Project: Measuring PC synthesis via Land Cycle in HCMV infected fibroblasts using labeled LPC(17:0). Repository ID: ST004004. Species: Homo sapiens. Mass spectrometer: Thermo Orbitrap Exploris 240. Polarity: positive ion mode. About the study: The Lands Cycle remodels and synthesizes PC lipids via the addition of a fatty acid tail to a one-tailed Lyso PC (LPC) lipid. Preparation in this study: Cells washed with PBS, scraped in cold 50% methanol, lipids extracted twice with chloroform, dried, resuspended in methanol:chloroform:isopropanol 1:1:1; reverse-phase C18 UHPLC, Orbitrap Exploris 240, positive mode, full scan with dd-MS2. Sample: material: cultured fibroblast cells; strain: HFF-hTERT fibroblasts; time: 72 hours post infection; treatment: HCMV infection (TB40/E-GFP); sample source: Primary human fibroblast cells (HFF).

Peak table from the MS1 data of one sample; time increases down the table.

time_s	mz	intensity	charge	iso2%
357	571.3966	2.8e5	1	-
357	414.4306	1.5e5	1	-
357	369.3515	9.6e4	-	-
357	779.2286	9.1e4	-	-
357	350.3418	8.9e4	-	-
358	1175.7015	6.4e5	1	25
358	762.5636	2.6e5	1	20
358	1197.6833	1.6e5	1	-
358	795.6659	1.4e5	1	-
358	642.2102	9.0e4	-	-
359	540.4258	6.5e5	1	-
359	1019.7703	8.3e4	-	-
359	474.4518	7.5e4	-	-
359	286.3014	7.3e4	-	-
359	755.4824	6.6e4	-	-
360	254.2842	5.3e5	-	-
361	407.3131	2.9e5	1	-
361	431.2897	2.5e5	1	26
361	853.7074	2.2e5	1	17
361	962.6761	1.9e5	1	-
361	967.6315	1.6e5	1	-
361	385.3313	1.4e5	-	-
361	387.3469	1.3e5	-	-
361	510.4282	7.8e4	-	-
362	409.3287	2.9e5	-	-
362	547.5197	2.6e5	1	-
362	369.3362	1.8e5	-	-
362	323.2256	1.7e5	-	-
362	329.2427	1.5e5	-	-
362	459.2004	1.3e5	-	-
362	391.2131	1.3e5	-	-
362	527.1878	9.4e4	-	-
362	425.4465	8.8e4	-	-
362	750.5998	8.3e4	-	-
362	697.4659	8.2e4	-	-
362	397.2300	7.2e4	-	-
362	426.3345	7.1e4	-	-
362	751.6026	7.0e4	-	-
362	544.4936	6.9e4	-	-
363	439.4621	6.9e5	1	-
363	321.3151	5.9e5	1	-
363	303.3045	2.1e5	-	-
363	911.7490	1.9e5	1	-
363	878.7791	1.8e5	1	-
363	490.3161	1.6e5	1	-
363	975.7439	1.2e5	-	-
363	429.3726	1.1e5	-	-
363	621.6287	1.1e5	1	-
363	341.2362	1.0e5	-	-
363	593.5977	9.9e4	-	-
363	506.4049	9.1e4	-	-
363	376.2975	8.5e4	-	-
363	546.4879	8.4e4	-	-
363	282.2790	8.1e4	-	-
363	296.2947	6.7e4	-	-
363	397.4151	6.5e4	-	-
364	1370.8152	1.9e5	1	-
364	1155.7341	1.3e5	1	-
364	383.2833	1.3e5	-	-
364	1392.7971	1.2e5	1	49
364	851.4794	1.1e5	-	-
364	255.2876	1.1e5	-	-
364	523.2994	8.2e4	-	-
364	585.4834	1.8e5	1	-
364	824.5426	1.8e5	1	-
364	640.5506	1.7e5	1	-
364	829.4978	1.7e5	1	-
364	425.3389	1.4e5	1	-
364	385.3464	1.2e5	-	-
364	797.6051	1.0e5	-	-
364	606.4490	9.3e4	-	-
364	497.3816	8.8e4	-	-
364	531.4622	7.8e4	-	-
364	367.3358	7.5e4	-	-
364	807.5153	7.1e4	-	-
364	590.4332	6.8e4	-	-
364	355.0698	6.4e4	-	-
364	573.4911	6.2e4	-	-
365	600.5195	6.8e5	1	-
365	579.4018	5.6e5	1	8
365	541.4460	2.3e5	1	-
365	631.4154	1.3e5	1	-
365	953.7040	1.1e5	1	-
365	363.1566	7.9e4	-	-
365	514.3869	7.5e4	-	-
365	405.2999	6.2e4	-	-
366	1189.7168	5.0e5	1	-
366	425.3624	4.2e5	1	-
366	931.7175	2.1e5	-	-
366	776.5793	1.8e5	1	24
366	1211.6987	1.4e5	1	-
366	606.3534	9.2e4	-	-
366	288.9219	7.1e4	-	-
366	673.5275	6.6e4	-	-
366	1022.6608	6.5e4	-	-
367	490.4101	2.4e5	1	-
367	492.3895	1.5e5	1	-
367	969.7915	9.6e4	1	-
367	490.2280	7.4e4	-	-
367	448.2693	6.4e4	-	-
368	769.4982	4.1e5	1	13
368	764.5430	2.6e5	1	-
368	791.4801	1.5e5	1	-
368	843.4982	1.2e5	1	-
368	812.5420	1.0e5	1	-
368	574.5038	9.0e4	-	-
368	781.4983	8.7e4	1	-
368	776.5429	7.7e4	1	-
368	817.4980	7.1e4	-	-
368	774.5291	7.0e4	-	-
368	821.6369	6.7e4	1	-
368	489.3127	3.1e5	-	-
368	719.5693	1.3e5	1	-
368	381.3339	1.2e5	-	-
368	453.2247	7.8e4	-	-
368	612.5559	7.8e4	1	-
368	562.4910	6.8e4	-	-
368	359.3519	6.7e4	-	-
369	747.5165	1.2e5	1	-
369	561.4879	1.0e5	-	-
369	1054.3942	6.5e4	-	-
370	887.6916	1.9e5	1	-
370	708.5620	1.0e5	-	-
370	562.5669	6.7e4	-	-
371	1227.7573	5.6e5	1	26
371	1249.7391	4.6e5	1	23
371	934.6387	2.1e5	1	24
371	381.1672	1.7e5	-	-
371	367.3763	1.1e5	-	-
371	1244.7841	1.0e5	1	-
372	1169.7507	2.8e5	1	32
372	1191.7328	2.0e5	1	-
372	752.5430	8.7e4	1	-
372	518.4051	7.9e4	-	-
372	779.4803	7.5e4	1	-
373	838.5581	4.0e5	1	18
373	850.2499	3.1e5	1	66
373	757.4985	1.9e5	1	-
373	679.5980	1.2e5	1	-
373	774.5636	1.2e5	1	-
373	385.2738	8.5e4	-	-
373	735.5169	8.4e4	1	-
373	843.5135	3.0e5	1	-
373	865.4953	1.3e5	1	-
373	821.5315	1.2e5	1	-
373	711.5699	1.1e5	1	-
373	478.4101	7.2e4	-	-
374	507.3655	3.9e5	1	-
374	843.6657	1.5e5	1	-
374	549.4877	9.8e4	-	-
375	441.2975	3.9e5	1	-
375	1181.7509	2.3e5	1	-
375	1040.6715	1.6e5	1	-
375	1203.7328	1.1e5	1	-
375	795.5139	9.9e4	1	-
375	1062.6537	9.7e4	1	-
376	357.2999	1.4e5	-	-
376	790.5589	9.3e4	1	-
376	1036.6765	8.1e4	-	-
377	778.5586	4.7e5	1	14
377	325.2736	2.7e5	1	-
377	341.2685	2.1e5	-	-
377	506.4051	1.8e5	-	-
377	268.2998	1.5e5	-	-
377	506.4203	1.4e5	1	-
377	576.4834	1.2e5	-	-
377	873.4823	8.1e4	1	-
377	664.5355	7.5e4	-	-
377	338.2842	6.6e4	-	-
378	783.5139	7.5e5	1	13
378	520.4360	5.7e5	1	-
378	575.5032	5.3e5	1	11
378	857.5138	5.2e5	1	11
378	761.5320	2.8e5	1	-
378	805.4958	2.7e5	1	-
378	826.5584	2.4e5	1	-
378	835.5323	2.3e5	1	-
378	399.3469	2.1e5	1	-
378	831.5139	2.0e5	1	-
378	788.5449	1.3e5	1	-
378	743.5217	1.1e5	1	-
378	716.2287	9.8e4	1	-
378	853.4952	9.0e4	-	-
378	736.5483	9.0e4	-	-
378	738.6084	8.9e4	1	-
378	381.3363	8.3e4	-	-
378	717.5535	7.9e4	-	-
378	580.5347	6.7e4	-	-
378	852.5585	4.6e5	1	15
378	421.3288	4.2e5	1	-
378	503.4136	3.0e5	-	-
378	879.4957	1.8e5	1	-
378	500.4673	1.3e5	-	-
378	611.5032	8.9e4	1	-
378	800.5793	8.1e4	-	-
378	1251.7548	7.9e4	-	-
378	581.4539	7.1e4	-	-
378	523.3395	6.1e4	-	-
379	893.5136	1.5e5	1	-
379	888.5583	1.4e5	1	-
